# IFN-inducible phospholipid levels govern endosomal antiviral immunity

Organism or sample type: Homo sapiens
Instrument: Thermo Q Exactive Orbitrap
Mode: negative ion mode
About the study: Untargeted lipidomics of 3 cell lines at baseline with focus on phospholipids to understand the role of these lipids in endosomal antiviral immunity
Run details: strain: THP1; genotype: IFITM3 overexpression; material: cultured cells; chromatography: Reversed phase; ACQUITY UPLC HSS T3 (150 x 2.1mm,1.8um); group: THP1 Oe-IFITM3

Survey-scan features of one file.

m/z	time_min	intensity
211.0981	3.59	4.3e3
169.1232	3.60	1.3e4
365.9333	3.60	4.8e3
161.9352	3.62	1.2e4
160.9352	3.63	8.5e4
215.1657	3.63	3.5e4
499.1640	3.63	9.2e3
309.2086	3.63	5.2e3
255.2477	3.63	4.9e3
412.9683	3.64	7.3e4
188.8878	3.64	4.3e3
378.9510	3.66	4.2e3
217.0399	3.67	2.1e4
265.1821	3.67	1.0e4
317.8915	3.67	4.9e3
159.9388	3.68	2.4e4
162.9308	3.68	1.6e4
182.9886	3.68	4.8e3
167.1075	3.68	4.6e3
789.5517	3.68	4.2e3
449.1527	3.69	1.2e4
519.1513	3.69	8.7e3
339.3285	3.69	4.2e3
498.1731	3.69	2.6e4
268.1931	3.69	1.3e4
249.0786	3.69	1.2e4
253.1456	3.69	5.2e3
249.0843	3.69	4.6e3
265.2184	3.69	4.2e3
283.1118	3.70	1.3e4
190.8593	3.70	4.8e3
250.1572	3.70	4.2e3
228.1612	3.70	4.1e3
371.2454	3.72	1.5e4
173.9948	3.72	5.9e3
234.1256	3.72	4.4e3
168.0664	3.72	4.2e3
208.1095	3.73	4.4e3
175.9524	3.75	4.3e3
222.9772	3.75	4.2e3
